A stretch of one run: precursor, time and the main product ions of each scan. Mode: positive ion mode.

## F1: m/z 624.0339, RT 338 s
m/z 624.036 32 | 622.030 999 | 558.015 48 | 541.012 30 | 540.006 172 | 477.988 67 | 475.994 45 | 455.988 37 | 393.970 32 | 331.953 36.

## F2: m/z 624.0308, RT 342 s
m/z 622.028 999 | 558.014 45 | 541.010 31 | 540.006 139 | 477.991 55 | 475.994 51 | 455.986 30 | 415.973 41 | 393.969 46 | 331.955 29.

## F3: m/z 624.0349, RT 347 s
m/z 624.028 34 | 622.029 999 | 558.014 62 | 540.007 177 | 477.990 53 | 475.991 53 | 455.986 26 | 415.975 36 | 413.973 35 | 393.968 39.

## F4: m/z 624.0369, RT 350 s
m/z 624.029 32 | 622.030 999 | 558.014 55 | 541.009 24 | 540.005 142 | 477.988 70 | 475.997 49 | 415.975 31 | 413.977 29 | 393.968 31.

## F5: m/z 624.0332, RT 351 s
m/z 624.038 33 | 622.029 999 | 558.018 42 | 541.005 25 | 540.005 132 | 477.987 58 | 475.994 30 | 455.989 31 | 415.973 22 | 393.972 36.

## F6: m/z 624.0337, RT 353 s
m/z 624.028 32 | 622.029 999 | 558.017 51 | 540.004 122 | 477.988 64 | 475.995 37 | 413.976 21 | 393.971 34.

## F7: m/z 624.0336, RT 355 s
m/z 624.035 31 | 622.029 999 | 558.016 70 | 540.005 157 | 477.990 61 | 475.994 44 | 415.968 27 | 413.976 28 | 393.970 40 | 331.954 23.

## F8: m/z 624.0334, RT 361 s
m/z 624.035 31 | 622.030 999 | 558.016 47 | 540.005 153 | 477.990 43 | 475.997 34 | 455.986 27 | 415.973 25 | 393.969 24 | 289.945 25.

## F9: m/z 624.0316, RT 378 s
m/z 624.035 24 | 622.029 999 | 558.015 48 | 540.004 143 | 477.989 61 | 475.992 52 | 455.987 39 | 413.976 24 | 393.969 34 | 331.952 27.

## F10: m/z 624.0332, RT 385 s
m/z 624.032 41 | 622.030 999 | 558.015 64 | 540.005 164 | 477.987 77 | 475.994 39 | 455.989 30 | 413.975 25 | 393.967 45 | 331.954 25.

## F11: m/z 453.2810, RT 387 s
m/z 453.284 999 | 393.259 215 | 375.249 174 | 361.121 145 | 327.233 148 | 277.010 130 | 253.126 127 | 196.095 119 | 151.070 118 | 120.077 138.

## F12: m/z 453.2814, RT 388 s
m/z 453.283 999 | 394.265 174 | 393.261 307 | 351.253 136 | 349.234 129 | 310.119 134 | 294.146 148 | 242.095 137 | 233.166 144 | 192.796 132.

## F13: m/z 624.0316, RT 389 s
m/z 622.029 999 | 558.019 48 | 541.007 26 | 540.007 163 | 477.990 55 | 455.985 38 | 415.972 30 | 413.978 27 | 393.970 55 | 331.954 28.

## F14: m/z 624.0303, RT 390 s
m/z 622.029 999 | 558.017 46 | 540.005 143 | 477.990 79 | 475.992 41 | 457.981 24 | 455.984 26 | 415.970 26 | 413.978 20 | 393.971 28.

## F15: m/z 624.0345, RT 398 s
m/z 622.029 999 | 558.015 63 | 541.008 32 | 540.005 134 | 477.988 76 | 475.993 32 | 465.222 38 | 455.986 33 | 413.978 32 | 393.972 40.

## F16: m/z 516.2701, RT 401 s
m/z 484.240 392 | 360.165 505 | 359.250 255 | 359.161 999 | 347.162 352 | 346.147 355 | 345.208 245 | 345.143 755 | 301.156 252 | 273.125 371.

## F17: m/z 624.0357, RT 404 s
m/z 624.036 42 | 622.029 999 | 558.011 59 | 540.006 165 | 477.989 71 | 475.992 35 | 457.982 24 | 455.987 52 | 415.969 27 | 393.972 29.

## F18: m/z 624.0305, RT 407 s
m/z 624.036 31 | 622.029 999 | 558.017 44 | 540.004 159 | 477.990 72 | 475.992 32 | 455.987 35 | 415.974 34 | 413.974 30 | 393.969 35.

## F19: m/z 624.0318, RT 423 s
m/z 624.036 24 | 622.030 999 | 558.017 48 | 540.006 160 | 477.989 79 | 475.993 39 | 455.986 50 | 415.975 28 | 413.974 34 | 393.971 53.

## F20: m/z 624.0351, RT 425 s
m/z 622.029 999 | 558.017 45 | 541.010 29 | 540.007 119 | 477.988 59 | 475.993 63 | 455.987 36 | 415.973 35 | 413.974 37 | 393.970 44.

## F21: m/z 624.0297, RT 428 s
m/z 624.029 35 | 622.029 999 | 558.014 57 | 540.004 175 | 477.989 82 | 475.992 40 | 455.986 38 | 415.972 30 | 393.970 32 | 331.952 25.

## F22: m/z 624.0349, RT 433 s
m/z 624.036 33 | 622.029 999 | 558.020 60 | 541.009 32 | 540.005 167 | 477.987 89 | 475.995 48 | 455.985 46 | 415.973 39 | 393.971 68.

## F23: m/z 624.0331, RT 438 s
m/z 624.031 40 | 622.029 999 | 558.015 46 | 540.006 126 | 477.989 69 | 475.992 45 | 415.970 41 | 413.977 37 | 393.970 42 | 331.955 40.

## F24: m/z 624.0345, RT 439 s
m/z 624.034 39 | 622.029 999 | 558.017 59 | 540.006 174 | 477.990 71 | 475.992 56 | 455.987 42 | 415.971 47 | 413.976 36 | 393.969 53.

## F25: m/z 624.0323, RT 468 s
m/z 624.038 29 | 622.030 999 | 558.019 41 | 541.014 28 | 540.006 163 | 477.988 55 | 475.990 51 | 455.987 47 | 415.973 29 | 393.970 39.

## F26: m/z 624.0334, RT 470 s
m/z 622.029 999 | 558.016 56 | 541.004 31 | 540.006 148 | 477.990 64 | 475.996 42 | 455.985 45 | 413.978 33 | 393.971 64 | 331.957 30.

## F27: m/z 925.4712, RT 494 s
m/z 925.482 999 | 923.455 323 | 489.200 173 | 479.216 168 | 438.199 380 | 437.229 157 | 437.188 230 | 423.060 162 | 307.227 348 | 204.091 157.

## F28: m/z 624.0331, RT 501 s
m/z 624.035 25 | 622.029 999 | 558.017 71 | 540.006 169 | 477.989 73 | 475.990 51 | 455.987 41 | 415.971 29 | 413.977 29 | 393.969 42.

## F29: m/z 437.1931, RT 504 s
m/z 437.193 999 | 435.274 312 | 405.382 51 | 357.243 79 | 304.117 65 | 303.118 188 | 246.157 56 | 226.133 58 | 201.165 53 | 119.081 53.

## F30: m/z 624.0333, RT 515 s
m/z 622.029 999 | 558.018 61 | 541.011 30 | 540.005 148 | 477.988 60 | 475.997 28 | 455.986 39 | 415.972 32 | 413.977 32 | 393.969 46.

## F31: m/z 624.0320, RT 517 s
m/z 624.032 38 | 622.030 999 | 558.017 44 | 541.007 28 | 540.005 160 | 477.990 59 | 475.993 42 | 455.988 40 | 413.974 28 | 393.969 26.

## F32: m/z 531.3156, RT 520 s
m/z 513.308 191 | 431.186 264 | 429.252 188 | 410.332 168 | 341.117 290 | 330.687 196 | 329.243 170 | 242.126 201 | 153.039 999 | 134.014 168.

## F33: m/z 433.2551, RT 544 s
m/z 433.253 999 | 373.238 220 | 355.230 90 | 349.691 71 | 343.198 67 | 331.227 161 | 187.153 67 | 161.074 65 | 152.080 64 | 119.084 64.

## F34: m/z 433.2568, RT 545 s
m/z 433.254 999 | 400.096 129 | 374.245 125 | 373.236 288 | 369.184 140 | 331.225 154 | 303.139 136 | 286.090 141 | 203.033 125 | 174.977 131.

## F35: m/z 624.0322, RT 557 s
m/z 624.034 38 | 622.030 999 | 558.019 33 | 541.006 30 | 540.007 148 | 477.989 77 | 475.989 32 | 455.987 36 | 415.972 28 | 393.969 32.

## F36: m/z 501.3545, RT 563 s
m/z 501.355 999 | 499.378 106 | 337.197 147 | 329.139 100 | 281.134 95 | 209.120 91 | 207.100 98 | 179.047 98 | 159.094 98 | 54.958 98.

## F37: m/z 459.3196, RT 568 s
m/z 459.323 999 | 457.331 136 | 319.193 147 | 191.111 98 | 165.089 209 | 147.046 101 | 145.131 96 | 139.049 320 | 121.039 126 | 109.103 134.

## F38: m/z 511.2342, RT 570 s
m/z 511.232 999 | 493.217 63 | 452.213 83 | 451.202 97 | 345.200 68 | 336.205 68 | 305.049 65 | 293.214 64 | 238.957 62 | 184.072 96.

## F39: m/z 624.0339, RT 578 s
m/z 624.035 30 | 622.029 999 | 558.020 55 | 540.005 195 | 477.989 57 | 475.992 29 | 455.986 50 | 413.974 30 | 393.969 58 | 331.957 32.

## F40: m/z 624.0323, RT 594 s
m/z 624.034 30 | 622.029 999 | 558.020 68 | 541.008 35 | 540.007 159 | 477.989 72 | 475.990 41 | 455.989 31 | 393.971 44 | 331.952 27.

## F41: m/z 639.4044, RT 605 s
m/z 639.405 999 | 432.288 82 | 363.864 87 | 363.214 301 | 360.215 99 | 349.238 86 | 341.205 87 | 327.227 108 | 301.138 130 | 297.065 82.

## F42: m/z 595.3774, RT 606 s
m/z 595.376 999 | 592.414 102 | 585.944 84 | 320.226 117 | 319.223 926 | 317.206 103 | 302.145 156 | 301.138 424 | 279.233 110 | 127.067 73.

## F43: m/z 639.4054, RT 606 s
m/z 639.409 999 | 544.080 103 | 363.213 179 | 341.206 96 | 336.135 115 | 328.234 100 | 327.230 110 | 311.251 130 | 301.138 108 | 289.098 98.

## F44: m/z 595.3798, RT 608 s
m/z 595.379 999 | 433.281 78 | 327.246 84 | 321.229 91 | 320.226 188 | 319.224 681 | 317.206 113 | 301.140 639 | 162.175 79 | 155.011 96.

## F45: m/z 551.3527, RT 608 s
m/z 551.353 999 | 525.283 62 | 507.450 53 | 481.263 62 | 431.217 67 | 423.302 55 | 417.250 51 | 415.190 58 | 413.212 57 | 297.071 62.

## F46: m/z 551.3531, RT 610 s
m/z 551.354 999 | 536.288 85 | 526.280 76 | 525.289 136 | 509.254 197 | 431.225 108 | 426.234 79 | 373.140 70 | 329.099 70 | 301.135 85.

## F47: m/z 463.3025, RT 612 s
m/z 463.300 999 | 420.296 70 | 419.255 102 | 401.195 80 | 355.765 78 | 251.078 69 | 215.083 77 | 151.077 88 | 145.107 142 | 117.090 74.

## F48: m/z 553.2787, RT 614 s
m/z 553.279 999 | 551.350 227 | 535.268 74 | 526.283 82 | 525.288 71 | 510.256 74 | 509.246 74 | 481.254 53 | 435.210 63 | 371.200 50.

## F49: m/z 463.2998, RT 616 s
m/z 463.302 999 | 379.197 171 | 337.215 160 | 337.170 120 | 334.276 118 | 301.142 133 | 251.134 120 | 187.980 128 | 164.072 115 | 143.091 125.

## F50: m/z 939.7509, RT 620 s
m/z 641.492 93 | 640.490 358 | 639.487 999 | 376.244 28 | 375.242 160 | 358.233 85 | 357.231 347 | 340.222 38 | 339.220 196.

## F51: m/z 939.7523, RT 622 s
m/z 641.493 88 | 640.489 406 | 639.487 999 | 376.244 35 | 375.242 179 | 358.234 88 | 357.231 349 | 340.222 34 | 339.221 194.

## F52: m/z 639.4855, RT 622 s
m/z 639.484 274 | 375.241 427 | 358.233 263 | 357.230 999 | 340.223 170 | 339.220 982 | 338.270 112 | 337.270 446 | 323.254 380 | 321.210 270.

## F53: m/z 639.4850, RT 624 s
m/z 639.485 289 | 375.239 472 | 358.236 265 | 357.231 819 | 340.225 150 | 339.220 999 | 338.277 159 | 337.269 327 | 323.252 188 | 321.208 191.

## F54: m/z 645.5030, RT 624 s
m/z 351.249 55 | 347.255 63 | 347.214 63 | 346.241 239 | 345.237 999 | 344.228 34 | 343.223 154 | 341.212 32 | 321.239 32 | 319.220 133.

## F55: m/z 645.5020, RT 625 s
m/z 361.223 76 | 351.250 47 | 347.252 76 | 346.240 258 | 346.200 33 | 345.238 999 | 343.220 110 | 341.212 48 | 321.236 50 | 319.224 114.

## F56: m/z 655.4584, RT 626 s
m/z 359.255 400 | 356.193 272 | 355.192 999 | 352.253 190 | 351.250 233 | 339.183 163 | 338.185 200 | 337.181 845 | 336.179 264 | 299.116 180.

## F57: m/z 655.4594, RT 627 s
m/z 359.254 276 | 356.194 231 | 355.193 999 | 352.255 164 | 351.249 177 | 339.182 208 | 338.185 171 | 337.182 736 | 336.177 265 | 299.114 200.

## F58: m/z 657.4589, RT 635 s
m/z 373.192 170 | 359.256 310 | 356.197 179 | 355.191 999 | 354.190 171 | 339.182 214 | 337.181 837 | 336.176 204 | 321.240 191 | 299.114 143.

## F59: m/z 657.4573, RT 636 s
m/z 373.186 251 | 359.255 202 | 356.194 266 | 355.191 999 | 339.182 222 | 338.187 214 | 337.181 919 | 321.241 536 | 299.116 329 | 185.009 275.

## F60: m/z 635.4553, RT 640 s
m/z 635.453 473 | 374.228 178 | 373.225 488 | 356.219 192 | 355.213 999 | 337.269 205 | 337.207 633 | 322.238 113 | 321.239 500 | 299.259 219.

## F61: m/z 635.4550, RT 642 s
m/z 635.455 423 | 374.227 106 | 373.224 425 | 356.217 170 | 355.215 999 | 338.211 115 | 337.207 598 | 322.239 106 | 321.239 414 | 299.255 152.

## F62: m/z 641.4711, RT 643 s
m/z 355.215 54 | 345.236 104 | 344.223 172 | 343.221 999 | 321.239 86 | 299.258 224 | 281.249 72 | 253.253 46 | 141.127 42 | 109.100 45.

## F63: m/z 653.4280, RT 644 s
m/z 651.426 127 | 375.184 164 | 373.187 473 | 372.190 244 | 371.188 999 | 370.189 150 | 355.177 232 | 353.177 290 | 271.084 240 | 215.057 197.

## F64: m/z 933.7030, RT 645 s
m/z 637.458 108 | 636.457 384 | 635.455 999 | 374.229 21 | 373.226 109 | 356.218 58 | 355.215 222 | 338.208 21 | 337.203 71.

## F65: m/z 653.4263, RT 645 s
m/z 653.425 126 | 651.428 126 | 375.182 205 | 373.187 490 | 372.190 281 | 371.187 999 | 355.177 199 | 353.175 270 | 271.082 153 | 215.057 200.

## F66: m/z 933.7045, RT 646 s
m/z 638.460 22 | 637.459 117 | 636.456 446 | 635.454 999 | 374.231 32 | 373.225 126 | 356.219 40 | 355.213 296 | 338.206 26 | 337.204 98.

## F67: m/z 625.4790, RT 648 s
m/z 623.030 117 | 622.028 262 | 540.002 60 | 477.987 29 | 329.236 39 | 328.232 222 | 327.229 999 | 323.248 42 | 322.242 120 | 321.239 213.

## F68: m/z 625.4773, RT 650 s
m/z 623.030 173 | 622.026 315 | 540.003 63 | 329.240 43 | 328.233 218 | 327.228 999 | 325.215 50 | 323.248 36 | 322.243 91 | 321.239 279.

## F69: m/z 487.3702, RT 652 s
m/z 485.342 177 | 484.363 182 | 374.231 227 | 373.226 788 | 356.215 201 | 355.217 999 | 337.203 628 | 281.245 179 | 175.145 176 | 97.099 171.

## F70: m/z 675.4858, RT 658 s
m/z 377.264 459 | 374.216 248 | 373.230 272 | 362.278 292 | 361.268 999 | 356.204 203 | 355.217 400 | 337.204 282 | 335.256 270 | 321.236 668.

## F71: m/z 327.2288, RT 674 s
m/z 327.227 999 | 325.216 245 | 303.177 212 | 285.172 159 | 257.209 87 | 229.195 133 | 160.972 92 | 158.996 86 | 146.945 86 | 123.112 87.

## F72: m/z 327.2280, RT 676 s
m/z 327.228 999 | 325.180 92 | 303.182 92 | 286.174 88 | 285.157 103 | 283.209 75 | 246.126 77 | 187.115 72 | 128.961 95 | 109.102 75.

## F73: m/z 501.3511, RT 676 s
m/z 501.352 999 | 498.387 123 | 317.182 151 | 297.133 115 | 273.181 257 | 270.037 122 | 194.013 114 | 135.084 115 | 125.970 114 | 105.075 130.

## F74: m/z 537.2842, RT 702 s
m/z 537.286 999 | 522.261 101 | 510.290 207 | 509.287 568 | 464.248 77 | 449.226 85 | 438.265 95 | 435.250 82 | 435.223 86 | 165.088 97.

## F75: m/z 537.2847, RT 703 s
m/z 537.284 999 | 522.256 125 | 511.301 94 | 510.292 214 | 509.289 613 | 508.242 89 | 449.229 75 | 437.271 210 | 421.251 97 | 103.074 76.

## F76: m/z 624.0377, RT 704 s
m/z 624.034 30 | 622.029 999 | 558.016 60 | 540.005 114 | 477.987 54 | 475.990 48 | 455.986 56 | 415.971 34 | 393.969 43 | 331.951 34.

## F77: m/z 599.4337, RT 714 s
m/z 355.218 122 | 338.209 171 | 337.204 999 | 337.123 73 | 327.234 84 | 325.282 73 | 320.197 109 | 319.194 403 | 265.218 77 | 235.152 78.

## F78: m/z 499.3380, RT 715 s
m/z 499.340 999 | 349.992 108 | 311.162 122 | 300.187 124 | 264.982 107 | 240.049 112 | 215.993 101 | 136.079 110 | 98.988 102 | 79.911 112.

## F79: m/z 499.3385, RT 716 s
m/z 499.339 999 | 497.367 105 | 481.325 119 | 369.161 108 | 332.765 99 | 272.135 102 | 252.958 116 | 203.217 98 | 160.076 208 | 109.105 99.

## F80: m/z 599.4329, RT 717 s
m/z 407.851 136 | 355.216 184 | 338.208 150 | 337.203 999 | 327.225 145 | 320.197 132 | 319.195 394 | 301.143 199 | 213.123 138 | 181.933 140.

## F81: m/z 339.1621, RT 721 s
m/z 189.007 999 | 185.012 382 | 176.984 316 | 174.990 520 | 172.990 405 | 170.996 427 | 169.007 393 | 148.995 332 | 142.998 334 | 130.999 343.

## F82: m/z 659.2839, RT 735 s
m/z 659.283 999 | 583.240 109 | 557.500 97 | 381.293 134 | 355.990 93 | 324.915 93 | 315.231 98 | 301.140 175 | 261.168 90 | 177.054 96.

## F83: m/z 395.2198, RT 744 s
m/z 331.175 461 | 313.166 491 | 199.023 529 | 191.001 408 | 189.004 628 | 184.985 426 | 174.989 999 | 173.010 945 | 170.995 685 | 158.994 441.

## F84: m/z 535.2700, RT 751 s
m/z 535.268 999 | 509.288 91 | 508.270 48 | 507.269 63 | 463.287 51 | 449.230 88 | 447.217 59 | 435.259 65 | 413.089 67 | 282.954 47.

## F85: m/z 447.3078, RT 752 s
m/z 447.307 999 | 444.463 128 | 387.279 118 | 263.089 96 | 165.091 135 | 158.016 100 | 149.096 110 | 142.930 100 | 139.078 102 | 137.094 98.

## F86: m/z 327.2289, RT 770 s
m/z 327.228 999 | 240.867 136 | 238.880 176 | 235.898 143 | 233.898 237 | 215.888 248 | 210.881 252 | 117.961 136 | 116.972 154 | 115.965 140.

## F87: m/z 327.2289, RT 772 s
m/z 327.228 999 | 245.879 152 | 243.884 219 | 238.877 134 | 233.897 234 | 231.863 157 | 221.905 166 | 220.865 160 | 217.875 133 | 215.885 182.

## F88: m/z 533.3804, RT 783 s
m/z 533.376 301 | 408.317 153 | 407.395 224 | 407.310 999 | 377.064 204 | 355.034 143 | 342.058 135 | 276.991 135 | 268.941 165 | 257.008 157.

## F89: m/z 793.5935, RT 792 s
m/z 793.593 999 | 791.566 160 | 790.564 103 | 789.562 88 | 641.418 94 | 621.485 126 | 513.354 178 | 347.227 76 | 195.102 96 | 184.063 81.

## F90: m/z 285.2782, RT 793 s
m/z 269.227 722 | 238.886 516 | 233.900 534 | 229.157 507 | 201.055 534 | 192.873 596 | 175.111 563 | 149.129 999 | 121.104 643 | 107.086 830.

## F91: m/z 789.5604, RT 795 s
m/z 789.564 999 | 513.348 75 | 492.376 50 | 491.363 69 | 415.280 43 | 397.270 65 | 284.269 38 | 195.101 35 | 184.073 44 | 155.108 48.

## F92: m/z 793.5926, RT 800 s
m/z 793.590 999 | 791.582 266 | 790.555 425 | 621.493 116 | 599.516 109 | 514.357 103 | 513.356 203 | 416.291 90 | 397.278 95 | 195.104 98.

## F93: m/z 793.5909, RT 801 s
m/z 793.588 999 | 791.664 99 | 791.566 102 | 790.571 104 | 599.501 121 | 513.345 446 | 507.382 98 | 492.393 93 | 491.369 119 | 176.101 93.

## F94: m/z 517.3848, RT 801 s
m/z 517.382 999 | 373.186 70 | 343.217 70 | 323.258 71 | 307.107 92 | 222.198 91 | 207.066 75 | 151.172 82 | 97.102 92 | 68.019 89.

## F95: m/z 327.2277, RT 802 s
m/z 327.228 999 | 325.212 141 | 285.291 110 | 284.298 135 | 261.894 145 | 238.876 157 | 233.902 138 | 220.862 105 | 194.872 101 | 109.107 136.

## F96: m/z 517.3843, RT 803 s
m/z 517.380 999 | 515.480 121 | 515.365 343 | 501.280 129 | 415.923 131 | 298.983 129 | 277.202 133 | 215.068 125 | 169.108 142 | 127.079 140.

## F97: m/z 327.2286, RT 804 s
m/z 327.228 999 | 325.207 121 | 256.262 145 | 243.881 130 | 235.901 155 | 233.901 148 | 217.884 124 | 215.890 150 | 210.878 160 | 194.865 128.

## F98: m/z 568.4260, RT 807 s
m/z 476.365 620 | 338.260 473 | 209.131 703 | 199.147 450 | 186.140 486 | 173.132 714 | 159.115 705 | 157.099 443 | 145.101 999 | 133.101 569.

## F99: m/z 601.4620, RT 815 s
m/z 601.464 999 | 434.382 82 | 370.897 75 | 284.262 75 | 281.191 77 | 241.180 75 | 225.162 86 | 196.142 88 | 162.097 86 | 133.100 138.

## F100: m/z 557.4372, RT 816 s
m/z 557.438 999 | 555.393 62 | 483.261 67 | 373.351 58 | 283.261 53 | 265.111 54 | 192.915 62 | 187.157 58 | 149.100 54 | 103.114 55.

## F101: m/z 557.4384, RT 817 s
m/z 557.437 999 | 555.437 42 | 555.383 40 | 515.294 35 | 452.692 34 | 443.126 41 | 402.214 35 | 389.221 40 | 357.267 34 | 309.177 36.

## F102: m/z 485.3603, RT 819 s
m/z 485.357 999 | 483.479 70 | 483.345 108 | 248.126 63 | 184.889 96 | 171.003 72 | 168.991 87 | 154.997 64 | 109.109 64 | 95.088 78.

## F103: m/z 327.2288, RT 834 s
m/z 327.228 999 | 325.212 212 | 261.895 167 | 243.883 262 | 228.892 235 | 220.867 165 | 217.891 195 | 212.884 115 | 210.885 118 | 115.962 127.

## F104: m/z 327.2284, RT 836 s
m/z 327.227 999 | 325.214 112 | 261.899 129 | 235.885 156 | 233.900 324 | 230.874 109 | 228.892 109 | 220.867 125 | 215.892 192 | 194.866 123.

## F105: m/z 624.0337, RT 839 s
m/z 624.033 40 | 622.027 999 | 558.016 48 | 540.004 163 | 477.989 58 | 475.991 33 | 455.990 50 | 415.971 31 | 393.968 38 | 290.927 26.

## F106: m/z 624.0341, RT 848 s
m/z 624.033 31 | 622.029 999 | 558.018 55 | 541.010 23 | 540.006 100 | 477.988 81 | 475.992 49 | 455.986 39 | 415.970 36 | 393.964 38.

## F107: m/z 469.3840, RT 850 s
m/z 469.388 999 | 467.537 96 | 466.540 202 | 452.506 117 | 401.199 117 | 225.174 104 | 140.073 103 | 119.044 104 | 112.098 109 | 99.043 99.

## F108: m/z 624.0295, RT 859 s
m/z 622.029 999 | 558.016 51 | 541.016 38 | 540.006 166 | 477.988 87 | 475.998 79 | 457.985 35 | 393.968 74 | 331.949 37 | 269.935 33.

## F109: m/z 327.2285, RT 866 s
m/z 327.231 999 | 325.212 202 | 251.908 113 | 245.880 109 | 240.882 127 | 235.903 166 | 233.903 238 | 228.898 191 | 215.896 140 | 192.873 113.

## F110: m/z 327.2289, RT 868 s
m/z 327.229 999 | 325.205 235 | 283.171 184 | 261.898 255 | 243.889 226 | 240.876 187 | 235.891 255 | 233.900 362 | 230.861 223 | 228.899 180.

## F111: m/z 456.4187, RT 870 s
m/z 456.420 999 | 448.153 86 | 447.244 91 | 409.354 86 | 359.216 91 | 323.248 76 | 245.167 92 | 228.287 78 | 187.037 109 | 115.077 119.

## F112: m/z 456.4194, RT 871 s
m/z 456.419 999 | 454.311 57 | 395.221 45 | 331.111 43 | 313.079 48 | 273.153 48 | 247.138 48 | 204.088 47 | 191.106 53 | 187.037 83.

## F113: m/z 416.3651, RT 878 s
m/z 416.363 207 | 414.323 108 | 355.192 103 | 191.105 147 | 177.093 163 | 164.083 150 | 152.081 291 | 151.075 999 | 150.068 229 | 137.127 103.

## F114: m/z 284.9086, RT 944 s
m/z 261.896 317 | 238.878 493 | 233.899 760 | 230.868 385 | 228.893 416 | 220.867 426 | 210.882 999 | 202.866 469 | 192.874 424 | 115.964 467.

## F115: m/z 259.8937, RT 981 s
m/z 236.876 225 | 226.896 386 | 218.866 325 | 208.882 999 | 200.866 504 | 199.856 209 | 194.870 323 | 190.873 794 | 172.861 313 | 113.964 516.

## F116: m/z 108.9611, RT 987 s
m/z 100.952 261 | 98.961 467 | 97.949 231 | 95.954 999 | 90.949 271.

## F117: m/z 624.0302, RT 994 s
m/z 624.038 27 | 622.029 999 | 558.017 55 | 540.005 151 | 477.989 55 | 475.994 34 | 415.969 26 | 413.974 23 | 393.970 39 | 331.954 31.

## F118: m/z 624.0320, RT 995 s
m/z 624.033 39 | 622.030 999 | 558.017 50 | 541.004 23 | 540.005 168 | 477.989 59 | 475.993 46 | 455.986 35 | 413.976 28 | 393.972 60.

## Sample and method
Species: Homo sapiens
Instrument: maXis
Study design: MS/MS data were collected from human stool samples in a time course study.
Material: stool
Method: maXis instrument, MS/MS
Title: Human Stool Study from Human Stool
